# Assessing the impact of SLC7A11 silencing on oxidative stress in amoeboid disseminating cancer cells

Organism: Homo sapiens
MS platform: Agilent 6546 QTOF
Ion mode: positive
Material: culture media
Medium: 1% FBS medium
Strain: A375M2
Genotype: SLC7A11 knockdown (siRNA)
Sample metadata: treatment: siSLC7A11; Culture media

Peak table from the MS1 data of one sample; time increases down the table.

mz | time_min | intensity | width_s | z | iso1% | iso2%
328.896 | 2.80 | 3.9e4 | 10 | 1 | 22 | 18
144.909 | 2.80 | 9.3e3 | 11 | - | - | -
111.009 | 2.80 | 7.4e3 | 12 | - | - | -
112.921 | 2.80 | 7.4e3 | 11 | - | - | -
186.086 | 2.80 | 7.1e3 | 14 | - | - | -
203.898 | 2.80 | 6.5e3 | 11 | - | - | -
268.377 | 2.80 | 6.3e3 | 10 | - | - | -
515.771 | 2.80 | 6.3e3 | 9 | - | - | -
416.808 | 2.80 | 5.7e3 | 13 | - | - | -
442.875 | 2.82 | 2.3e4 | 9 | 1 | 39 | 36
588.809 | 2.82 | 1.7e4 | 10 | 1 | 32 | 30
572.832 | 2.82 | 1.3e4 | 9 | 1 | 40 | 48
127.909 | 2.82 | 1.0e4 | 12 | - | - | -
202.932 | 2.82 | 8.1e3 | 10 | - | - | -
414.881 | 2.82 | 7.5e3 | 9 | - | - | -
718.765 | 2.82 | 6.7e3 | 7 | - | - | -
238.918 | 2.82 | 6.6e3 | 9 | - | - | -
454.823 | 2.82 | 6.6e3 | 9 | - | - | -
556.855 | 2.82 | 6.2e3 | 8 | - | - | -
254.896 | 2.82 | 5.7e3 | 13 | - | - | -
184.959 | 2.84 | 2.9e4 | 9 | 1 | 16 | -
138.972 | 2.84 | 1.7e4 | 10 | - | - | -
312.918 | 2.84 | 1.2e4 | 11 | 1 | 33 | 38
434.818 | 2.84 | 9.8e3 | 10 | 1 | 42 | 35
284.889 | 2.84 | 9.7e3 | 14 | - | - | -
702.788 | 2.84 | 6.7e3 | 9 | 1 | 48 | -
694.732 | 2.84 | 5.9e3 | 8 | 1 | 45 | 71
140.969 | 2.84 | 5.6e3 | 5 | - | - | -
317.877 | 2.84 | 5.6e3 | 8 | - | - | -
108.961 | 2.85 | 4.1e4 | 10 | - | - | -
124.939 | 2.85 | 3.3e4 | 11 | - | - | -
183.962 | 2.85 | 2.7e4 | 10 | - | - | -
110.959 | 2.85 | 1.7e4 | 9 | - | - | -
266.914 | 2.85 | 1.6e4 | 13 | - | - | -
259.888 | 2.85 | 1.4e4 | 12 | 2 | 39 | -
324.867 | 2.85 | 1.3e4 | 11 | 2 | 36 | -
194.910 | 2.85 | 9.7e3 | 12 | 2 | 39 | -
260.888 | 2.85 | 8.5e3 | 11 | - | - | -
564.774 | 2.85 | 8.0e3 | 10 | 1 | 32 | 39
350.865 | 2.85 | 7.1e3 | 12 | - | - | -
268.911 | 2.85 | 7.1e3 | 9 | - | - | -
112.005 | 2.85 | 6.9e3 | 12 | - | - | -
267.915 | 2.85 | 6.0e3 | 12 | - | - | -
426.898 | 2.85 | 5.6e3 | 9 | - | - | -
204.097 | 2.87 | 1.9e4 | 15 | - | - | -
154.949 | 2.87 | 1.5e4 | 11 | - | - | -
283.892 | 2.87 | 8.9e3 | 14 | - | - | -
186.921 | 2.87 | 8.7e3 | 12 | - | - | -
316.878 | 2.87 | 8.5e3 | 10 | 2 | 40 | -
251.900 | 2.87 | 6.6e3 | 10 | 2 | 39 | -
300.901 | 2.87 | 5.6e3 | 10 | - | - | -
109.962 | 2.89 | 9.1e3 | 11 | - | - | -
176.883 | 2.90 | 1.7e4 | 4 | - | - | -
350.830 | 2.90 | 1.7e4 | 4 | - | - | -
334.852 | 2.90 | 1.6e4 | 4 | - | - | -
185.059 | 2.90 | 1.4e4 | 4 | - | - | -
130.086 | 2.90 | 1.3e4 | 5 | - | - | -
160.906 | 2.90 | 1.0e4 | 6 | - | - | -
318.874 | 2.90 | 9.3e3 | 4 | - | - | -
170.944 | 2.90 | 9.1e3 | 6 | - | - | -
464.810 | 2.90 | 6.8e3 | 5 | - | - | -
336.851 | 2.90 | 6.6e3 | 3 | - | - | -
448.831 | 2.90 | 5.9e3 | 6 | - | - | -
188.917 | 2.90 | 5.6e3 | 7 | - | - | -
204.895 | 2.92 | 2.5e4 | 4 | - | - | -
136.921 | 2.92 | 1.1e4 | 3 | - | - | -
288.860 | 2.92 | 9.0e3 | 5 | - | - | -
147.112 | 2.92 | 5.8e3 | 5 | - | - | -
226.890 | 2.94 | 1.1e4 | 5 | - | - | -
294.877 | 2.94 | 8.4e3 | 6 | - | - | -
430.790 | 2.94 | 7.6e3 | 3 | - | - | -
414.813 | 2.94 | 5.7e3 | 4 | - | - | -
306.850 | 2.95 | 3.7e4 | 4 | - | - | -
300.833 | 2.95 | 2.4e4 | 4 | - | - | -
368.820 | 2.95 | 1.8e4 | 4 | - | - | -
352.843 | 2.95 | 9.6e3 | 4 | - | - | -
264.897 | 2.99 | 1.0e4 | 4 | - | - | -
286.879 | 2.99 | 9.2e3 | 4 | - | - | -
326.867 | 2.99 | 6.9e3 | 4 | - | - | -
246.118 | 3.00 | 1.9e4 | 4 | - | - | -
221.123 | 3.00 | 1.5e4 | 4 | - | - | -
604.251 | 3.00 | 7.4e3 | 5 | - | - | -
226.950 | 3.02 | 2.9e4 | 4 | - | - | -
186.911 | 3.02 | 1.7e4 | 4 | - | - | -
164.929 | 3.02 | 1.7e4 | 5 | - | - | -
288.920 | 3.02 | 1.3e4 | 4 | - | - | -
248.881 | 3.02 | 7.3e3 | 4 | - | - | -
220.933 | 3.02 | 6.5e3 | 5 | - | - | -
216.921 | 3.04 | 1.0e4 | 4 | - | - | -
600.280 | 3.14 | 1.9e4 | 5 | - | - | -
216.921 | 3.15 | 5.9e3 | 5 | - | - | -
280.091 | 3.17 | 2.0e4 | 5 | - | - | -
200.039 | 3.17 | 9.7e3 | 4 | - | - | -
283.068 | 3.19 | 3.9e4 | 4 | 1 | 12 | -
359.090 | 3.19 | 1.1e4 | 4 | - | - | -
221.017 | 3.19 | 1.1e4 | 5 | - | - | -
207.013 | 3.19 | 7.8e3 | 4 | - | - | -
197.100 | 3.19 | 7.4e3 | 4 | - | - | -
164.028 | 3.20 | 3.0e4 | 4 | - | - | -
261.086 | 3.22 | 2.5e4 | 6 | 1 | 15 | -
175.118 | 3.22 | 1.7e4 | 6 | 1 | 10 | -
219.025 | 3.22 | 8.5e3 | 24 | - | - | -
214.005 | 3.22 | 7.7e3 | 20 | - | - | -
130.097 | 3.22 | 5.6e3 | 8 | - | - | -
383.114 | 3.24 | 3.6e4 | 20 | 1 | 19 | 4
205.067 | 3.29 | 1.9e4 | 9 | 1 | 10 | -
140.067 | 3.32 | 3.2e4 | 5 | 1 | 7 | -
169.057 | 3.34 | 9.0e3 | 12 | - | - | -
685.277 | 3.35 | 1.3e4 | 5 | 1 | 26 | 10
332.093 | 3.37 | 6.7e3 | 6 | - | - | -
130.049 | 3.37 | 6.6e3 | 8 | - | - | -
137.070 | 3.40 | 2.2e4 | 8 | 1 | 17 | -
203.014 | 3.40 | 1.4e4 | 7 | 1 | 6 | -
103.038 | 3.40 | 1.3e4 | 6 | - | - | -
102.091 | 3.40 | 1.3e4 | 6 | - | - | -
265.110 | 3.44 | 2.7e4 | 6 | 1 | 22 | 7
112.021 | 3.44 | 1.6e4 | 8 | - | - | -
126.036 | 3.44 | 1.5e4 | 9 | - | - | -
224.084 | 3.44 | 8.2e3 | 6 | - | - | -
423.061 | 3.45 | 8.1e3 | 8 | 1 | 27 | 32
256.819 | 3.45 | 8.1e3 | 15 | - | - | -
381.077 | 3.45 | 6.4e3 | 13 | 1 | 31 | 16
316.109 | 3.47 | 7.8e3 | 7 | - | - | -
129.065 | 3.47 | 7.8e3 | 5 | - | - | -
254.822 | 3.47 | 6.5e3 | 17 | - | - | -
136.047 | 3.49 | 3.3e4 | 8 | - | - | -
138.905 | 3.49 | 6.6e3 | 15 | - | - | -
160.096 | 3.50 | 8.9e3 | 4 | - | - | -
164.028 | 3.50 | 8.3e3 | 14 | - | - | -
154.058 | 3.52 | 3.3e4 | 4 | - | - | -
191.039 | 3.52 | 2.5e4 | 16 | 1 | 9 | -
160.034 | 3.52 | 1.1e4 | 5 | - | - | -
138.053 | 3.52 | 9.3e3 | 6 | - | - | -
164.929 | 3.52 | 8.3e3 | 17 | - | - | -
244.078 | 3.52 | 8.2e3 | 6 | - | - | -
176.040 | 3.52 | 8.2e3 | 5 | - | - | -
170.031 | 3.52 | 5.9e3 | 4 | - | - | -
342.063 | 3.54 | 1.5e4 | 5 | - | - | -
515.020 | 3.55 | 1.5e4 | 4 | - | - | -
298.099 | 3.55 | 1.4e4 | 6 | - | - | -
320.081 | 3.55 | 1.1e4 | 5 | - | - | -
357.248 | 3.55 | 9.9e3 | 4 | - | - | -
471.056 | 3.57 | 3.9e4 | 5 | 1 | 17 | 12
493.038 | 3.57 | 2.3e4 | 4 | 1 | 23 | -
130.049 | 3.57 | 2.2e4 | 6 | - | - | -
585.113 | 3.57 | 1.1e4 | 4 | - | - | -
465.042 | 3.57 | 7.6e3 | 5 | - | - | -
335.093 | 3.57 | 7.2e3 | 7 | - | - | -
543.128 | 3.57 | 6.4e3 | 4 | - | - | -
122.026 | 3.57 | 5.8e3 | 4 | - | - | -
298.051 | 3.59 | 3.4e4 | 4 | - | - | -
141.065 | 3.59 | 3.1e4 | 5 | - | - | -
689.207 | 3.59 | 2.4e4 | 6 | 1 | 38 | -
171.075 | 3.59 | 1.5e4 | 4 | - | - | -
352.061 | 3.59 | 1.4e4 | 6 | - | - | -
148.132 | 3.59 | 1.4e4 | 4 | - | - | -
820.288 | 3.59 | 1.1e4 | 5 | 1 | 31 | -
264.052 | 3.59 | 1.1e4 | 6 | - | - | -
125.070 | 3.59 | 1.0e4 | 4 | - | - | -
189.072 | 3.59 | 1.0e4 | 4 | - | - | -
798.307 | 3.59 | 9.7e3 | 4 | - | - | -
197.127 | 3.59 | 9.5e3 | 7 | - | - | -
177.031 | 3.59 | 9.4e3 | 4 | - | - | -
133.096 | 3.59 | 7.0e3 | 4 | - | - | -
352.159 | 3.60 | 4.0e4 | 5 | 1 | 15 | -
229.117 | 3.60 | 3.8e4 | 4 | 1 | 11 | -
150.077 | 3.60 | 3.6e4 | 5 | - | - | -
156.076 | 3.60 | 3.2e4 | 4 | - | - | -
286.174 | 3.60 | 3.0e4 | 5 | 1 | 16 | -
100.075 | 3.60 | 2.9e4 | 5 | - | - | -
139.097 | 3.60 | 2.6e4 | 4 | - | - | -
143.081 | 3.60 | 2.6e4 | 7 | 1 | 12 | -
136.075 | 3.60 | 2.2e4 | 5 | 1 | 15 | -
127.122 | 3.60 | 1.9e4 | 4 | - | - | -
565.290 | 3.60 | 1.7e4 | 8 | 1 | 33 | -
244.164 | 3.60 | 1.6e4 | 5 | - | - | -
776.325 | 3.60 | 1.5e4 | 4 | 1 | 55 | -
128.070 | 3.60 | 1.4e4 | 5 | - | - | -
123.054 | 3.60 | 1.4e4 | 5 | - | - | -
155.080 | 3.60 | 1.3e4 | 9 | - | - | -
374.141 | 3.60 | 1.3e4 | 5 | 1 | 22 | -
277.114 | 3.60 | 1.3e4 | 5 | - | - | -
237.133 | 3.60 | 1.2e4 | 6 | - | - | -
154.085 | 3.60 | 1.1e4 | 5 | - | - | -
138.090 | 3.60 | 1.0e4 | 9 | - | - | -
132.065 | 3.60 | 9.7e3 | 4 | - | - | -
543.311 | 3.60 | 9.7e3 | 4 | - | - | -
173.127 | 3.60 | 9.4e3 | 4 | - | - | -
938.377 | 3.60 | 9.3e3 | 4 | - | - | -
197.089 | 3.60 | 8.6e3 | 4 | - | - | -
249.119 | 3.60 | 8.2e3 | 5 | - | - | -
313.222 | 3.60 | 8.1e3 | 5 | - | - | -
102.054 | 3.60 | 8.1e3 | 7 | - | - | -
450.205 | 3.60 | 7.9e3 | 5 | - | - | -
1175.362 | 3.60 | 7.7e3 | 5 | 1 | 54 | -
1013.311 | 3.60 | 7.6e3 | 5 | 1 | 33 | -
211.143 | 3.60 | 7.6e3 | 14 | - | - | -
127.086 | 3.60 | 7.2e3 | 5 | - | - | -
242.075 | 3.60 | 7.1e3 | 4 | - | - | -
101.059 | 3.60 | 7.0e3 | 5 | - | - | -
